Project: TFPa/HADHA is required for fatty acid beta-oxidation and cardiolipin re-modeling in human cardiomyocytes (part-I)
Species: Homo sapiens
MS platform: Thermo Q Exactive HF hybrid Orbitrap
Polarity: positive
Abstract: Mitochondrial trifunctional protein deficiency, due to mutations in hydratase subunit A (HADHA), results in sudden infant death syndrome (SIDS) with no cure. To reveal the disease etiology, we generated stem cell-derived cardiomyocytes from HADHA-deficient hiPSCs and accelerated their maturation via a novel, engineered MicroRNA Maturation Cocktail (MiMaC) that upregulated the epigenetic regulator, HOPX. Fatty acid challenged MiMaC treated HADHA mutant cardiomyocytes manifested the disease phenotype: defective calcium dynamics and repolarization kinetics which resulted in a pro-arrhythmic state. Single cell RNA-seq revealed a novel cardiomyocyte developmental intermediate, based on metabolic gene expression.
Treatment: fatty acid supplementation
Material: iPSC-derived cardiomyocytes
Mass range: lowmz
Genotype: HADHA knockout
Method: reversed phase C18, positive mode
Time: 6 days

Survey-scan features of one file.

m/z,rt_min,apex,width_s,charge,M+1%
244.1909,2.78,3.0e5,3,-,-
227.2117,2.78,2.2e5,2,-,-
408.3084,2.79,1.5e6,3,1,28
473.4313,2.79,6.0e5,2,1,29
430.3638,2.79,4.9e5,3,1,24
487.4472,2.79,2.5e5,2,1,32
130.1613,2.79,1.9e5,4,-,-
554.1759,2.81,1.0e6,3,1,51
371.1012,2.81,3.7e5,2,1,24
187.0575,2.84,3.1e5,36,-,-
164.9205,2.84,2.0e5,28,-,-
367.2816,2.85,1.6e6,3,1,25
387.2791,2.87,2.8e5,2,1,27
480.4046,2.88,3.3e5,3,1,33
296.2946,2.89,3.5e5,3,1,20
381.2975,2.90,2.1e5,8,-,-
211.1935,2.91,2.1e5,5,-,-
518.3686,2.91,1.2e6,3,1,32
523.3238,2.91,5.2e5,3,1,23
546.4000,2.91,4.7e5,2,1,32
226.1801,2.93,8.4e5,3,1,12
214.1052,2.93,3.5e5,51,-,-
135.0837,2.93,2.8e5,14,-,-
214.0704,2.93,2.7e5,2,-,-
214.1123,2.93,1.8e5,5,-,-
408.3083,2.94,1.8e6,2,1,29
244.1907,2.94,1.2e6,3,1,14
473.4311,2.94,5.7e5,2,1,26
270.2426,2.94,5.0e5,3,-,-
430.3637,2.94,4.3e5,2,1,25
250.1776,2.94,3.8e5,2,-,-
487.4467,2.94,2.9e5,2,-,-
328.3209,2.94,2.5e5,3,-,-
193.1587,2.94,1.8e5,2,-,-
310.3104,2.94,3.7e5,3,-,-
227.2117,2.94,1.8e5,2,-,-
352.2481,2.95,3.0e5,16,-,-
345.2998,2.96,2.4e6,3,1,18
362.3264,2.96,1.7e6,3,1,27
711.5747,2.96,1.1e6,4,1,51
327.2893,2.96,5.6e5,3,1,22
371.2403,2.96,4.3e5,4,1,16
435.2693,2.96,3.6e5,3,1,28
130.1612,2.96,2.4e5,4,-,-
383.2558,2.97,4.4e5,4,1,17
429.2523,2.97,3.3e5,4,-,-
497.2394,2.97,1.9e5,3,-,-
350.2541,2.98,3.1e5,52,-,-
135.0837,2.98,3.0e5,4,-,-
196.1802,2.98,1.8e5,12,-,-
381.2826,2.99,1.9e5,12,-,-
338.2324,2.99,1.8e5,9,-,-
146.0634,3.00,2.0e5,15,-,-
214.0799,3.00,7.5e5,16,-,-
226.9512,3.00,2.5e5,37,-,-
464.3158,3.01,2.5e5,4,-,-
164.9205,3.02,2.0e5,7,-,-
579.2926,3.03,2.1e5,5,1,48
339.2869,3.04,8.2e5,3,-,-
395.2767,3.04,4.2e5,3,1,23
317.1147,3.04,3.3e5,6,1,9
432.2379,3.04,1.9e5,41,-,-
216.9226,3.04,3.4e5,8,-,-
466.4101,3.04,2.4e5,2,1,32
482.4202,3.05,9.9e5,3,1,29
135.0837,3.05,2.9e5,4,1,11
211.1935,3.05,2.3e5,6,-,-
225.2092,3.05,1.9e5,6,-,-
323.1965,3.06,2.4e5,6,-,-
422.3839,3.06,2.2e5,2,-,-
142.0039,3.07,1.9e5,5,-,-
329.3524,3.07,3.7e5,2,-,-
378.3575,3.07,2.2e5,2,-,-
589.5637,3.08,7.8e5,2,-,-
344.3270,3.08,2.6e5,2,-,-
139.1230,3.08,2.4e5,51,-,-
325.3211,3.09,1.2e6,2,1,24
236.1674,3.09,1.1e6,5,-,-
344.3521,3.09,4.3e5,2,-,-
497.3765,3.09,2.3e5,2,-,-
301.3211,3.09,2.1e5,2,-,-
328.3319,3.09,2.0e5,2,-,-
371.3992,3.09,1.8e5,2,-,-
281.1649,3.10,4.4e5,25,-,-
682.5986,3.10,4.1e5,1,-,-
537.2096,3.10,3.2e5,3,-,-
214.1085,3.10,2.3e5,4,-,-
210.0582,3.10,2.0e5,35,-,-
560.3998,3.10,2.9e5,2,-,-
489.2797,3.11,1.6e6,4,-,-
387.2793,3.11,4.7e5,2,-,-
483.2626,3.11,4.4e5,4,-,-
557.2667,3.11,2.3e5,2,-,-
547.2378,3.11,1.9e5,3,-,-
819.5952,3.13,2.5e6,3,1,53
443.3475,3.13,9.7e5,3,1,38
129.1022,3.13,6.5e5,53,-,-
503.4570,3.13,6.2e5,3,1,31
393.2896,3.13,4.2e5,15,-,-
265.2525,3.13,3.1e5,3,-,-
405.3186,3.13,2.9e5,3,-,-
595.1675,3.13,2.6e5,6,-,-
541.2463,3.13,2.2e5,4,-,-
121.0284,3.13,1.9e5,5,-,-
156.1131,3.13,1.1e6,39,-,-
486.4147,3.13,6.4e5,3,1,31
500.4305,3.13,6.4e5,3,1,31
490.2829,3.13,4.8e5,4,-,-
506.2701,3.13,3.2e5,4,-,-
597.1650,3.13,2.6e5,4,-,-
195.1227,3.13,2.2e5,48,-,-
551.2499,3.13,2.0e5,2,-,-
472.3995,3.14,2.8e5,3,-,-
198.1767,3.14,2.3e5,11,-,-
447.3468,3.16,2.1e5,23,-,-
508.4354,3.16,3.1e5,2,-,-
332.2923,3.17,6.1e5,2,-,-
355.3681,3.17,2.7e5,2,-,-
401.3413,3.18,1.9e5,2,-,-
338.2326,3.18,1.8e5,11,-,-
164.9205,3.19,2.0e5,10,-,-
380.2794,3.19,9.8e5,12,1,28
464.3731,3.19,2.9e5,11,-,-
371.3153,3.19,2.0e5,13,-,-
325.2203,3.20,8.8e5,11,1,13
492.4046,3.20,8.5e5,11,-,-
130.1613,3.20,2.5e5,10,-,-
214.1092,3.21,2.0e5,5,-,-
213.2314,3.21,1.8e5,2,-,-
478.3890,3.22,2.3e6,12,1,34
366.2638,3.22,1.9e6,25,-,-
191.0703,3.22,3.8e5,15,-,-
362.3416,3.22,3.6e5,2,-,-
225.2093,3.22,2.3e5,8,-,-
342.1677,3.22,1.9e5,4,-,-
454.2929,3.22,1.9e5,3,-,-
131.1626,3.23,1.5e6,2,-,-
269.2263,3.23,1.0e6,3,1,23
489.3128,3.23,4.2e5,2,-,-
187.0575,3.23,3.5e5,11,-,-
576.4177,3.23,3.4e5,2,-,-
534.3707,3.23,3.0e5,2,-,-
506.3392,3.23,2.2e5,1,-,-
511.2950,3.23,2.2e5,2,-,-
258.0975,3.23,2.0e5,50,-,-
328.2397,3.23,1.9e5,2,-,-
283.2744,3.23,1.8e5,49,-,-
298.3104,3.23,2.1e5,2,-,-
579.2927,3.23,2.1e5,7,-,-
382.3010,3.24,3.5e5,3,-,-
493.4081,3.24,3.0e5,11,1,20
226.9512,3.25,3.1e5,11,-,-
214.1018,3.25,7.1e5,11,-,-
420.2896,3.25,5.5e5,3,-,-
214.0705,3.25,1.9e5,5,-,-
158.1539,3.25,1.8e5,13,-,-
209.0808,3.27,4.6e5,16,-,-
435.3218,3.27,3.9e5,10,-,-
352.2482,3.27,3.6e5,12,-,-
568.3786,3.27,3.5e5,2,1,38
415.2725,3.27,2.2e5,10,-,-
336.3260,3.27,1.8e5,3,-,-
505.4727,3.28,1.2e6,3,1,41
187.0615,3.28,5.7e5,11,-,-
691.4183,3.28,3.0e5,6,1,42
323.1965,3.28,2.3e5,11,-,-
517.4727,3.28,2.3e5,9,1,39
164.9299,3.28,2.3e5,10,-,-
515.4568,3.28,1.8e5,9,1,55
188.0547,3.28,3.4e5,13,-,-
317.1148,3.28,3.4e5,10,-,-
211.1935,3.28,2.7e5,7,-,-
216.9227,3.29,3.9e5,10,-,-
628.1948,3.30,2.2e6,2,1,55
414.2695,3.30,1.4e6,10,-,-
429.2402,3.30,2.7e5,10,-,-
130.1614,3.31,2.4e5,6,-,-
916.4087,3.33,4.4e5,2,1,81
944.4400,3.33,4.0e5,3,1,65
937.9347,3.33,1.9e5,2,-,-
221.3379,3.34,2.5e6,2,2,15
894.3827,3.34,2.2e6,2,-,-
225.8450,3.34,1.9e6,2,-,-
225.6015,3.34,1.9e6,2,-,-
221.3448,3.34,1.5e6,2,-,-
929.4059,3.34,1.5e6,3,-,-
221.5886,3.34,1.4e6,2,-,-
894.8840,3.34,1.1e6,2,-,-
225.8521,3.34,1.1e6,2,-,-
958.4565,3.34,1.0e6,3,1,65
893.8809,3.34,1.0e6,2,-,-
1000.5023,3.34,5.2e5,2,1,87
928.4085,3.34,5.2e5,2,-,-
943.4203,3.34,3.1e5,2,-,-
904.8680,3.35,2.6e6,3,1,77
909.3560,3.35,9.9e5,4,-,-
547.4582,3.35,5.8e5,2,-,-
916.9111,3.35,4.5e5,3,-,-
906.3741,3.35,4.0e5,3,-,-
965.3079,3.36,2.7e5,2,-,-
195.1573,3.36,2.6e5,5,-,-
135.0838,3.37,4.6e5,18,-,-
317.1148,3.38,2.7e5,3,-,-
381.2980,3.38,2.6e5,2,-,-
211.1935,3.38,1.8e5,2,-,-
659.4813,3.39,2.2e5,2,2,114
214.0991,3.40,4.4e5,3,-,-
518.4763,3.40,3.9e5,4,-,-
121.0284,3.41,8.0e5,3,-,-
214.1005,3.41,6.9e5,10,-,-
490.4252,3.41,4.5e5,4,1,27
422.3260,3.41,3.6e5,3,-,-
447.3471,3.41,3.1e5,5,-,-
481.2535,3.41,3.0e5,2,-,-
450.3575,3.41,1.4e6,3,1,34
167.0338,3.41,1.3e6,3,-,-
209.0808,3.41,1.3e6,3,1,9
691.4182,3.41,1.3e6,4,1,46
503.4571,3.41,1.2e6,3,1,38
798.5876,3.41,1.2e6,2,1,58
454.2926,3.41,1.1e6,3,1,31
191.0703,3.41,1.1e6,3,-,-
261.1484,3.41,7.4e5,2,-,-
471.2251,3.41,5.5e5,3,1,33
615.4553,3.41,4.0e5,2,2,67
505.4723,3.41,3.0e5,2,-,-
190.0498,3.41,2.8e5,3,-,-
449.3373,3.41,2.6e5,3,1,30
520.4360,3.41,2.1e5,3,-,-
371.3154,3.44,1.3e6,2,1,26
156.1131,3.44,9.6e5,11,-,-
593.4418,3.44,4.9e5,2,2,56
312.3261,3.44,4.8e5,2,-,-
388.3423,3.44,4.1e5,2,-,-
416.3733,3.44,3.5e5,2,-,-
131.1624,3.44,1.6e6,20,-,-
571.4286,3.44,4.3e5,2,2,64
214.1053,3.44,3.8e5,9,-,-
214.0705,3.44,2.1e5,5,-,-
636.4600,3.45,1.3e6,3,1,45
214.0775,3.45,9.8e5,33,-,-
214.0800,3.45,9.3e5,43,-,-
142.9964,3.45,1.8e5,2,-,-
368.4251,3.46,4.3e5,3,1,33
568.1916,3.46,4.0e5,2,1,49
441.3338,3.46,3.0e5,3,1,16
425.4462,3.46,2.7e5,2,-,-
549.4154,3.46,2.5e5,3,2,64
360.3236,3.46,2.4e5,6,-,-
484.4362,3.47,3.6e5,3,1,36
198.1767,3.47,2.4e5,6,-,-
527.4032,3.47,2.7e5,2,2,41
395.3133,3.48,3.3e5,2,-,-
226.9513,3.48,3.1e5,31,-,-
510.4515,3.49,6.4e5,2,1,39
317.1148,3.49,4.0e5,11,-,-
130.1613,3.50,2.9e5,11,-,-
531.4883,3.50,2.8e5,4,1,37
213.2316,3.50,2.1e5,2,-,-
214.9540,3.50,1.9e5,3,-,-
196.1590,3.50,1.8e5,13,-,-
216.9227,3.52,4.3e5,30,-,-
409.3788,3.52,4.3e5,2,-,-
461.3626,3.54,5.3e5,2,1,24
548.4674,3.54,3.4e5,2,-,-
225.2092,3.54,2.4e5,11,-,-
454.2925,3.54,2.1e5,3,-,-
517.4727,3.54,2.0e6,3,1,33
364.3574,3.54,1.4e6,2,1,26
303.1469,3.54,1.9e5,11,-,-
367.3183,3.57,3.4e5,2,-,-
810.5278,3.59,3.1e5,3,1,40
815.4830,3.59,1.9e5,3,-,-
837.4645,3.59,1.8e5,2,-,-
684.4965,3.60,7.5e5,3,1,53
334.3079,3.60,2.9e5,3,-,-
300.1445,3.62,6.0e5,51,-,-
519.4885,3.62,5.8e5,5,1,49
381.2978,3.62,3.1e5,16,-,-
455.4096,3.62,2.3e5,3,-,-
214.0704,3.62,2.1e5,16,-,-
236.1676,3.63,9.8e5,4,1,12
371.2404,3.63,3.4e5,3,-,-
140.0682,3.63,2.8e5,2,-,-
786.5269,3.63,2.4e5,2,1,19
164.9300,3.63,2.2e5,24,-,-
164.9205,3.63,2.1e5,24,-,-
360.3236,3.63,1.3e6,3,1,29
382.3792,3.63,4.5e5,2,-,-
476.3289,3.63,3.9e5,2,1,47
546.4067,3.63,2.3e5,2,-,-
279.1768,3.63,1.9e5,24,-,-
640.4335,3.63,1.9e5,2,1,48
383.3995,3.64,3.6e5,2,1,28
459.3019,3.64,2.2e5,2,-,-
198.1767,3.64,2.2e5,6,-,-
660.4965,3.65,3.2e5,3,1,43
774.5634,3.66,1.8e5,2,1,44
702.2134,3.67,1.6e6,2,1,62
548.4676,3.67,7.2e5,2,1,47
135.0838,3.67,4.3e5,50,-,-
562.4828,3.67,3.7e5,2,-,-
461.3624,3.68,1.5e6,2,1,30
506.4205,3.68,6.9e5,11,1,30
533.5045,3.68,5.9e5,5,1,38
483.3443,3.68,5.0e5,2,-,-
786.5276,3.68,1.9e5,3,-,-
236.0732,3.70,7.3e5,42,1,16
472.1125,3.70,2.6e5,2,-,-
474.1100,3.70,2.2e5,2,-,-
471.1051,3.70,2.2e5,2,-,-
441.2974,3.72,1.5e6,11,-,-
517.4726,3.72,7.2e5,6,1,35
691.4181,3.72,3.7e5,5,-,-
579.2927,3.72,2.9e5,10,1,26
206.8940,3.72,2.3e5,7,-,-
419.3155,3.76,2.2e6,13,1,33
918.3716,3.76,1.2e6,2,1,51
901.3452,3.76,1.1e6,2,1,54
923.3272,3.76,9.4e5,2,1,53
988.4503,3.76,5.9e5,2,1,77
946.4028,3.76,5.5e5,2,1,53
836.5441,3.76,5.5e5,4,1,51
442.3009,3.76,4.6e5,7,-,-
841.4991,3.76,3.1e5,4,1,66
130.1615,3.76,2.9e5,5,-,-
1002.4653,3.76,2.7e5,2,1,85
385.2736,3.76,2.5e5,2,-,-
863.4804,3.76,2.4e5,5,-,-
614.4088,3.76,1.9e5,3,-,-
187.0575,3.76,4.4e5,46,-,-
645.5684,3.78,2.9e5,3,-,-
575.4897,3.79,5.5e5,3,1,29
464.3733,3.80,9.0e5,18,-,-
767.4833,3.81,3.8e5,3,1,53
311.2581,3.81,3.3e5,3,1,25
762.5279,3.82,3.9e5,4,1,54
520.4363,3.82,2.5e5,19,-,-
745.5021,3.82,2.2e5,3,1,32
789.4656,3.82,2.0e5,3,1,63
545.5042,3.83,5.1e5,3,1,33
465.3767,3.83,3.3e5,14,-,-
812.5440,3.83,2.1e6,3,1,37
817.4992,3.83,1.5e6,3,1,44
361.2736,3.83,1.1e6,3,1,22
839.4811,3.83,7.3e5,3,1,46
795.5137,3.83,6.8e5,6,1,48
777.5065,3.83,2.3e5,2,1,46
897.4396,3.83,2.0e5,3,1,46
496.3998,3.83,1.8e5,3,-,-
582.3941,3.85,2.9e5,5,1,46
719.5700,3.85,1.8e5,3,1,45
125.1074,3.86,2.8e5,34,-,-
531.4885,3.86,7.3e5,3,-,-
533.5049,3.86,2.4e5,3,1,46
838.5591,3.87,5.1e5,3,1,51
843.5149,3.87,2.8e5,3,1,53
387.2893,3.87,2.3e5,3,1,37
553.4075,3.87,2.2e5,12,-,-
196.1592,3.87,2.0e5,30,-,-
130.1532,3.87,1.8e5,2,-,-
131.1624,3.88,1.7e6,8,-,-
279.1410,3.88,1.8e5,41,-,-
771.5170,3.89,1.7e6,3,1,44
816.5757,3.89,5.2e5,2,1,43
873.4397,3.89,3.0e5,4,1,33
480.4052,3.89,2.9e5,3,-,-
858.6218,3.89,1.9e5,2,-,-
815.4810,3.90,1.2e6,4,1,49
642.2104,3.90,6.5e5,3,1,59
753.5058,3.90,3.9e5,3,1,46
279.1525,3.90,3.5e5,3,-,-
447.3829,3.90,2.9e5,3,-,-
188.0548,3.90,3.8e5,50,-,-
512.4672,3.93,1.8e5,2,-,-
636.4964,3.93,1.3e6,3,1,39
214.0706,3.93,2.2e5,6,-,-
214.0739,3.94,3.5e5,24,-,-
496.3997,3.96,4.6e5,3,1,28
433.3311,3.96,4.3e5,11,-,-
752.5224,3.96,3.5e5,3,-,-
508.4363,3.96,3.2e5,3,-,-
455.3130,3.96,2.7e5,7,1,16
524.4308,3.96,2.7e5,3,-,-
579.2925,3.96,2.0e5,7,-,-
366.3730,3.97,1.8e6,3,1,27
480.4056,3.97,5.1e5,3,1,42
463.3783,3.97,4.6e5,3,-,-
453.4776,3.97,2.3e5,3,-,-
485.3598,3.97,1.9e5,3,-,-
131.1624,3.98,1.7e6,8,-,-
550.4828,3.99,4.5e5,3,1,44
225.2093,3.99,2.9e5,31,-,-
198.1767,4.00,2.5e5,18,-,-
259.1472,4.00,2.1e5,5,-,-
545.5041,4.01,8.0e5,4,1,40
815.5627,4.01,3.2e5,5,1,35
841.4961,4.01,3.0e5,5,1,47
592.4337,4.01,3.0e5,3,1,47
797.5327,4.01,2.8e5,5,-,-
